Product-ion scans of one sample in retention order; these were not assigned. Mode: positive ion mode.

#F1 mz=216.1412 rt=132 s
```
58.0657 0.05
80.9482 0.24
92.0529 0.15
133.9303 0.44
134.9540 0.19
151.9407 0.76
152.9644 0.24
176.1465 0.17
193.0031 0.06
216.1419 1.00
```

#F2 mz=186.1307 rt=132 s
```
61.0109 0.37
74.0968 0.13
75.0262 0.22
79.0212 0.59
93.0367 0.53
95.0159 0.34
107.0524 0.16
116.9520 0.22
118.9672 0.15
121.9662 0.56
122.9645 0.18
134.9623 0.15
145.1043 0.28
163.1149 1.00
```

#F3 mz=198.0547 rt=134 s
```
74.9378 0.11
91.0542 0.17
115.9641 1.00
133.9746 0.37
156.9912 0.04
198.0549 0.12
```

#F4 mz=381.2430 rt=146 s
```
55.0655 0.03
80.9218 0.04
129.0484 0.06
141.9024 0.04
145.0432 0.07
381.2435 1.00
```

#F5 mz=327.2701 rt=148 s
```
77.0056 0.15
95.0159 1.00
113.0262 0.07
121.8548 0.06
263.8897 0.10
302.7237 0.08
327.2724 0.13
```

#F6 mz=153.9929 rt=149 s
```
71.9405 1.00
72.9374 0.18
89.0020 0.76
89.9510 0.07
90.0009 0.20
98.0073 0.44
101.0117 0.07
112.9668 0.86
113.9637 0.38
114.0915 0.79
117.9594 0.16
130.9778 0.28
131.9742 0.11
135.9704 0.14
```

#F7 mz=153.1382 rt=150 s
```
71.9406 0.24
88.0044 0.19
89.0020 0.57
97.0095 0.10
98.0073 0.32
99.0060 0.04
100.0138 0.12
101.0108 0.12
112.0180 0.09
112.9667 0.31
117.9595 0.12
130.9775 0.10
135.9702 0.08
153.1387 1.00
```

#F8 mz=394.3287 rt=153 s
```
78.9923 0.02
167.0100 0.03
192.2224 0.02
279.1330 0.02
394.3293 1.00
```

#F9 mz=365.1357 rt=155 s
```
63.9149 0.04
67.0474 0.04
118.9478 0.04
123.1175 0.06
184.8897 0.18
195.8812 0.04
365.1362 1.00
```

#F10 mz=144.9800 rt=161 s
```
62.9294 0.19
103.9555 0.16
121.9661 1.00
144.9821 0.05
```

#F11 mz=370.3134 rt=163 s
```
77.0056 0.05
95.0160 0.17
118.0316 0.20
136.0425 1.00
370.3142 0.29
```

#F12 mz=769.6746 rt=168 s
```
116.8665 0.06
122.8864 0.06
147.0511 0.07
180.1430 0.08
197.0114 0.11
213.0073 0.11
214.9857 0.40
229.0016 1.00
232.9956 0.09
247.0111 0.08
286.7865 0.08
456.1202 0.08
500.4522 0.06
638.9175 0.06
```

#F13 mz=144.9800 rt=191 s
```
62.9295 0.17
103.9556 0.12
121.9661 1.00
144.9822 0.06
```

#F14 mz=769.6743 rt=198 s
```
140.8139 0.05
197.0110 0.11
198.9911 0.11
213.0069 0.30
214.9860 0.46
229.0014 1.00
230.9799 0.08
232.9965 0.06
247.0119 0.21
248.9906 0.07
499.2596 0.06
```

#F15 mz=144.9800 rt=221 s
```
62.9295 0.21
103.9556 0.24
121.9662 1.00
```

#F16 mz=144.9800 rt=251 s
```
62.9294 0.20
103.9556 0.20
121.9661 1.00
```

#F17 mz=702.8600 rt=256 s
```
90.9767 0.55
158.9643 0.64
184.0830 0.06
200.1394 0.06
226.9515 1.00
274.0846 0.05
329.8823 0.06
536.2177 0.07
```

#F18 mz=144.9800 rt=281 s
```
62.9295 0.19
103.9557 0.18
121.9662 1.00
144.9823 0.04
```

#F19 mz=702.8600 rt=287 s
```
65.9350 0.05
73.9659 0.04
90.9769 0.59
98.0497 0.05
158.9644 0.81
226.9520 1.00
355.0231 0.06
362.9277 0.09
```

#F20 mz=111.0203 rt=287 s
```
66.9279 0.25
69.0452 1.00
70.0656 0.44
```

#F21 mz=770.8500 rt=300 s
```
90.9767 0.47
127.1682 0.06
133.8817 0.08
158.9638 0.68
214.9855 0.11
226.9516 1.00
229.0015 0.33
230.0020 0.08
295.8583 0.06
618.1272 0.07
```

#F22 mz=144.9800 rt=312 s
```
62.9294 0.18
103.9556 0.17
121.9661 1.00
144.9821 0.04
```

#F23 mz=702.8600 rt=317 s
```
90.9767 0.62
158.9640 0.60
226.9519 1.00
362.9285 0.04
```

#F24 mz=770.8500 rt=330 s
```
90.9765 0.53
158.9642 0.74
202.0198 0.06
214.9868 0.07
226.9519 1.00
229.0021 0.24
230.0008 0.07
342.0173 0.07
414.2672 0.08
582.4656 0.07
```

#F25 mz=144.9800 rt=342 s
```
62.9294 0.20
103.9556 0.22
121.9661 1.00
```

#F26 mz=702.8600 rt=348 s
```
90.9767 0.61
158.9641 0.67
226.9516 1.00
294.9382 0.05
362.9260 0.11
```

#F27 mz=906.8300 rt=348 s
```
90.9766 0.47
158.9642 0.59
226.9516 1.00
362.9273 0.15
430.9130 0.09
```

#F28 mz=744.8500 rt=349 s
```
64.9778 0.62
90.9768 0.07
158.9643 0.05
200.9522 1.00
226.9518 0.05
336.9274 0.20
404.9153 0.05
```

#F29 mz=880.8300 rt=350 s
```
64.9778 0.39
90.9766 0.20
158.9641 0.12
200.9523 1.00
226.9522 0.13
336.9277 0.22
```

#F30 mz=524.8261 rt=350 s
```
184.8890 1.00
252.8762 0.61
320.8636 0.33
```

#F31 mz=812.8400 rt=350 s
```
64.9778 0.59
90.9766 0.12
158.9642 0.12
200.9522 1.00
226.9521 0.14
336.9286 0.20
```

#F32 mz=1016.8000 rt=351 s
```
53.9306 0.06
64.9780 0.32
90.9770 0.26
102.0329 0.06
125.0284 0.06
138.8352 0.06
158.9653 0.12
200.9520 1.00
226.9525 0.26
231.9192 0.07
336.9282 0.16
525.5115 0.09
719.3180 0.07
956.0902 0.08
```

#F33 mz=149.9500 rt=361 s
```
77.9990 0.14
86.0065 0.18
87.0042 1.00
96.0095 0.13
98.0141 0.05
105.9631 0.74
107.9598 0.17
108.9612 0.07
109.9587 0.13
110.0201 0.09
111.9688 0.09
113.9638 0.37
128.0192 0.05
131.9742 0.19
```

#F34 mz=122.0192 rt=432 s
```
62.9295 0.45
78.9973 0.04
79.0180 0.04
84.9598 0.10
97.0077 0.20
99.0031 0.04
103.9555 0.08
107.0729 0.04
122.0193 1.00
```

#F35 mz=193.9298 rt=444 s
```
58.0656 0.27
107.0493 0.05
111.9682 0.05
135.0441 1.00
141.9705 0.08
170.9731 0.10
188.9251 0.07
193.9302 0.05
```

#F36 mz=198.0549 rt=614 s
```
74.9378 0.11
91.0543 0.16
115.9641 1.00
133.9747 0.40
198.0547 0.15
```

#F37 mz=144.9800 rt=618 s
```
62.9295 0.18
103.9555 0.16
121.9661 1.00
```

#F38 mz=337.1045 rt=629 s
```
52.0649 0.05
64.9711 0.06
64.9778 0.09
80.9481 0.09
194.1557 0.06
337.1061 1.00
```

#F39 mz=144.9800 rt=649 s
```
62.9295 0.19
103.9556 0.12
121.9662 1.00
144.9822 0.05
```

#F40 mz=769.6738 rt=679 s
```
197.0123 0.09
198.9916 0.09
210.9912 0.07
213.0075 0.29
214.9858 0.45
229.0015 1.00
230.9818 0.11
232.9983 0.08
247.0118 0.24
271.9228 0.06
502.0089 0.06
522.5012 0.06
706.8514 0.06
```

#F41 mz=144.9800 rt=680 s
```
62.9295 0.19
103.9556 0.13
121.9662 1.00
144.9820 0.05
```

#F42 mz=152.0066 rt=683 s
```
88.0043 1.00
89.0023 0.09
97.0096 0.65
98.0076 0.06
100.0139 0.07
111.0205 0.21
111.9225 0.04
115.9643 0.17
124.0875 0.07
129.9328 0.09
133.9753 0.09
138.9802 0.15
```

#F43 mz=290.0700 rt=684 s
```
56.0199 0.05
84.1040 0.05
121.9662 0.29
150.9923 0.06
163.0182 0.09
265.0425 0.22
267.0579 1.00
290.0736 0.08
```

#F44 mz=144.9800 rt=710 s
```
62.9295 0.20
103.9556 0.22
121.9662 1.00
```

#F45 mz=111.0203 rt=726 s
```
51.9306 0.16
56.9507 0.20
69.0451 1.00
70.0655 0.90
```

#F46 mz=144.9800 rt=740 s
```
62.9295 0.17
103.9556 0.19
121.9662 1.00
```

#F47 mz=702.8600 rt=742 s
```
70.9752 0.06
73.8744 0.05
90.9767 0.50
115.9562 0.05
158.9644 0.45
226.9517 1.00
362.9283 0.12
471.9742 0.07
574.8560 0.07
577.6414 0.07
```

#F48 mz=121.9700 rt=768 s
```
70.0666 0.36
94.0655 0.85
101.9016 0.47
107.0729 1.00
```

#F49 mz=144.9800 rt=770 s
```
62.9295 0.20
103.9556 0.20
121.9662 1.00
144.9822 0.04
```

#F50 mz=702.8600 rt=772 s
```
58.0174 0.05
90.9766 0.65
158.9647 0.64
183.0754 0.06
190.9326 0.06
226.9516 1.00
291.7061 0.06
315.1474 0.06
431.8723 0.06
595.2104 0.07
```

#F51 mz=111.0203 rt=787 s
```
53.0639 0.15
65.0428 0.15
69.0451 1.00
70.0657 0.77
```

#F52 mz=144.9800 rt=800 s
```
62.9294 0.19
103.9555 0.18
121.9661 1.00
144.9821 0.04
```

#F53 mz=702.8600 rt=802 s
```
65.9322 0.04
90.9767 0.57
91.9842 0.04
158.9642 0.59
226.9514 1.00
236.8310 0.05
612.3271 0.06
```

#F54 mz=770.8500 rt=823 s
```
61.8996 0.05
90.9766 0.44
127.0486 0.05
158.9641 0.52
202.0340 0.05
226.9520 1.00
242.7739 0.05
366.1345 0.06
```

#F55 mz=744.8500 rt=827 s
```
64.9778 0.69
200.9523 1.00
226.9514 0.06
336.9274 0.20
404.9138 0.06
```

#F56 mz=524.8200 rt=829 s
```
184.8889 1.00
252.8764 0.61
320.8634 0.36
```

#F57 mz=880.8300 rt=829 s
```
64.9778 0.45
90.9764 0.16
158.9642 0.12
200.9522 1.00
226.9516 0.13
336.9275 0.23
```

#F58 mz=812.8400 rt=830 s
```
64.9778 0.43
90.9766 0.13
158.9636 0.09
200.9521 1.00
226.9521 0.08
336.9259 0.15
```

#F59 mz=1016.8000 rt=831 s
```
64.9776 0.31
90.9767 0.19
116.8487 0.05
158.9644 0.06
200.9522 1.00
204.8851 0.05
226.9521 0.09
335.2332 0.05
336.9281 0.25
340.2772 0.05
404.9132 0.07
411.1986 0.06
482.5653 0.05
721.9927 0.06
```

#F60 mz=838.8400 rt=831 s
```
90.9766 0.51
158.9641 0.66
226.9516 1.00
294.9386 0.07
362.9264 0.19
430.9158 0.07
```

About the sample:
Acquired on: Q Exactive
Study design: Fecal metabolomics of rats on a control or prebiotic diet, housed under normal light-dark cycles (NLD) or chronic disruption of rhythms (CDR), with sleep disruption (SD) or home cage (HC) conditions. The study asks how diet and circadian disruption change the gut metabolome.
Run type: blank
Study: ONR Primary - Rat - fecal
Tags: ONR, Stool, metabolomics, sleep, GNPS
